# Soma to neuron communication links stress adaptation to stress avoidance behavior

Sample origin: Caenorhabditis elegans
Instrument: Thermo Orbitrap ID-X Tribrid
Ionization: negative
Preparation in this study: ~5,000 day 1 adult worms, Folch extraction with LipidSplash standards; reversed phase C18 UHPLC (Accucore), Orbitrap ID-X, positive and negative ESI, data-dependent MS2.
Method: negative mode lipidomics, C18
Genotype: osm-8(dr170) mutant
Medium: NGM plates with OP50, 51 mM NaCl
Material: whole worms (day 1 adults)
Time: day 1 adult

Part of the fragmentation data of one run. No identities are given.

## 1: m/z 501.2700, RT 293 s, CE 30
337.236:95
321.070:18
255.231:100
180.159:16
141.017:55
139.075:19
106.946:14
61.988:30
59.014:74

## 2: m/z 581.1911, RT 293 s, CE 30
564.192:16
563.182:100
522.310:11
421.101:81
385.272:13
224.115:10

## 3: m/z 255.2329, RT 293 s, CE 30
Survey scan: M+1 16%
255.304:1
255.233:100
255.163:1

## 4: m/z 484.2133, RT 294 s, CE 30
255.233:100
246.272:11
185.079:14
105.038:12
69.089:12
61.988:36
59.014:94

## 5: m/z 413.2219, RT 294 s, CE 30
413.221:100
255.234:11
217.165:5
87.009:9
59.014:25

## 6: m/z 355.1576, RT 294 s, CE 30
355.160:100
333.896:10
311.171:14
116.929:33
59.014:11

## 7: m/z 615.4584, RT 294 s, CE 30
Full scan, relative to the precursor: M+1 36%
534.442:9
533.875:8
533.455:32
530.981:8
494.112:9
337.236:59
255.233:100
97.065:8

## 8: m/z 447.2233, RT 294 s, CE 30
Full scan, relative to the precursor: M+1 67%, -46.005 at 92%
382.346:29
317.848:33
160.813:31
159.067:31
87.009:56
61.988:69
59.014:100

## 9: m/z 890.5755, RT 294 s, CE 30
491.876:11
309.209:19
291.195:23
281.249:100
239.129:11
171.103:25

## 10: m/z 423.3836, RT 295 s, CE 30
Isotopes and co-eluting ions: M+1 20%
423.385:100
102.943:4
61.988:7

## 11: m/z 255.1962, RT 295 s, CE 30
255.233:100
255.163:1

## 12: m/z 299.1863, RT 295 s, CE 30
299.188:100
281.176:33
217.003:86
210.804:22
128.016:23
97.066:38
87.009:47
81.957:26
71.096:23
59.014:54

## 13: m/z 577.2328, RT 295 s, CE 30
577.231:51
562.200:14
561.203:100
493.142:82
389.158:9
386.742:10
253.905:9
211.007:10

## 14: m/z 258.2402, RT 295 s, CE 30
258.242:100
252.271:14
199.100:11
94.887:11
87.009:31
57.973:12

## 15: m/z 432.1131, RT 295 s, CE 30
400.126:65
388.205:21
281.278:18
259.991:16
256.237:24
255.233:100
61.988:43
59.014:55

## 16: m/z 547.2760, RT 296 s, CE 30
401.122:58
180.944:68
87.009:79
61.989:78
59.014:100

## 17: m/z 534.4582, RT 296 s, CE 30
416.987:49
256.238:68
255.232:93
175.162:42
61.988:100
59.014:46

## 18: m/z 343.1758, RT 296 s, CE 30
152.033:18
87.009:20
63.053:20
59.014:100

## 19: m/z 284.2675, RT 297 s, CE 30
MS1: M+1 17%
284.268:100
146.179:5
59.014:9

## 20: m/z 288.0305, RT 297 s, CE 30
227.973:15
203.972:13
59.014:100

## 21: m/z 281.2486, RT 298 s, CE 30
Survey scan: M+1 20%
281.331:1
281.249:100
281.168:1

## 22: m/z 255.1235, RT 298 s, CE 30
255.303:1
255.233:100
255.204:3
255.163:1

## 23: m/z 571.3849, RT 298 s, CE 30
405.623:71
153.056:87
99.933:69
61.988:100

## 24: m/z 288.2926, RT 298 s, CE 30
288.293:36
227.972:15
203.974:10
59.014:100

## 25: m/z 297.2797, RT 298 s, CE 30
297.282:100
156.199:8
133.969:10
52.075:10

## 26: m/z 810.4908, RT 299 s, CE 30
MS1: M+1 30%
810.493:100
486.827:54
283.266:100
268.057:59
217.215:50
173.109:47
113.062:55

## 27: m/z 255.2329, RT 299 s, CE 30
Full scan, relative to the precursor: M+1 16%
255.287:1
255.233:100
255.202:3
255.161:1

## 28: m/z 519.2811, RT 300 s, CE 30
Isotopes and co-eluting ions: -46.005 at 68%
306.581:38
277.644:40
205.247:37
200.781:38
74.271:35
73.130:37
59.014:100
55.593:37

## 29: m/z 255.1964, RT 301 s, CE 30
255.304:1
255.287:1
255.233:100
255.201:4
255.162:1

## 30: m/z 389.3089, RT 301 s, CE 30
364.070:5
199.831:5
133.537:5
114.311:4
107.269:5
92.798:5
92.355:5
85.322:5
70.496:5
59.014:100

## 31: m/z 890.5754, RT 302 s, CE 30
291.201:49
281.250:100
169.584:45
168.044:45

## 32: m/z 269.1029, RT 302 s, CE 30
257.162:100
102.993:84

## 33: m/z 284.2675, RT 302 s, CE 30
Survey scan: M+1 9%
284.268:100
121.030:6
97.066:7
59.014:12

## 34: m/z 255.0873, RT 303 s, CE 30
255.304:1
255.233:100
255.202:3
255.163:1

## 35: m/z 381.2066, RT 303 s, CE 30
381.207:100
324.353:8
217.004:18
149.992:9
121.030:9
61.988:15
59.014:10

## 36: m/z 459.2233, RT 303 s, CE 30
459.228:51
103.885:25
79.263:26
59.014:100
55.819:24

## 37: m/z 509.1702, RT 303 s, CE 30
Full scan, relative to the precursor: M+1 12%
509.173:21
500.248:13
493.140:100
425.076:37
366.765:13
312.301:42
311.297:52
244.959:13
170.146:12

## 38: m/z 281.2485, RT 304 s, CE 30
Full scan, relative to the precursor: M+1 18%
281.330:1
281.249:100
281.169:1

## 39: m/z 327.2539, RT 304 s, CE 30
327.257:100
79.980:25
59.014:56

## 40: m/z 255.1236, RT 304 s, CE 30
255.304:1
255.233:100
255.201:3
255.162:1

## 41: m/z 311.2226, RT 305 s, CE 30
311.221:100
215.329:27
85.717:25
85.443:28
65.638:27

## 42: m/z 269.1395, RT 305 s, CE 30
79.898:100
53.931:93

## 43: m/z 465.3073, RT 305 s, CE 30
405.351:28
405.286:51
305.277:25
108.903:28
61.988:57
59.014:100

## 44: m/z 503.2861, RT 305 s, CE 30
266.503:35
152.516:32
133.821:33
82.274:33
73.648:31
68.061:34
67.102:30
59.014:100

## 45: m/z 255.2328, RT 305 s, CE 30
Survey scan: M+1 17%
255.304:1
255.287:1
255.233:100
255.201:4
255.162:1

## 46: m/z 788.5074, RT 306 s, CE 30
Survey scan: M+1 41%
431.601:39
311.848:39
291.197:62
281.250:100
214.320:41
194.638:42

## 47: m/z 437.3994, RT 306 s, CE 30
243.220:56
148.085:59
61.988:100
60.997:58
57.035:70

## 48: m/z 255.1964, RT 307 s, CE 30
255.304:1
255.233:100
255.201:4
255.163:1

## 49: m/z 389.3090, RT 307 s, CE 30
167.775:6
120.864:7
87.009:12
64.259:6
59.014:100

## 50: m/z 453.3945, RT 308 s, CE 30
453.398:100
264.533:12
193.402:12
134.500:10
108.948:11
108.816:12
73.413:11
67.557:11
61.988:20
61.438:11

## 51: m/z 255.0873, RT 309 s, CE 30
255.233:100
255.200:4
255.163:1

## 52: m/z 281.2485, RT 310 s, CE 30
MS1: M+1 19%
281.330:1
281.312:1
281.249:100
281.184:1
281.169:1

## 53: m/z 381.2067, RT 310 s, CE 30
381.208:100
298.156:10
217.003:30

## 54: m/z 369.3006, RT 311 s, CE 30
369.299:100
351.188:30
87.009:41
59.014:33

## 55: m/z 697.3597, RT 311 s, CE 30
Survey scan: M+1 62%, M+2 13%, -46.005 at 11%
159.085:100

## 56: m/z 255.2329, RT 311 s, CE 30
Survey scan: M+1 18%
255.304:1
255.287:1
255.233:100
255.200:4
255.161:1

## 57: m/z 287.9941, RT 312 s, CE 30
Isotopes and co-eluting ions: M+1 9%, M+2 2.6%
227.973:16
203.974:8
59.014:100

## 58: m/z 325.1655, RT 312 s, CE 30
306.342:100
266.928:87

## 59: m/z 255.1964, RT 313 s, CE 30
255.304:1
255.233:100
255.200:4
255.163:1

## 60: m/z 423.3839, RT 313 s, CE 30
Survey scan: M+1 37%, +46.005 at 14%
423.386:100
361.675:5
228.866:5
61.988:7

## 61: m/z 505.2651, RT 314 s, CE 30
316.956:66
225.045:65
131.067:67
130.915:69
100.933:75
92.012:94
87.009:73
61.988:100
59.014:74
57.035:88

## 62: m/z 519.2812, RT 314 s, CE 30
501.238:61
380.788:21
359.154:100
285.821:20
59.014:68

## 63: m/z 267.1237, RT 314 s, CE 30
79.913:100
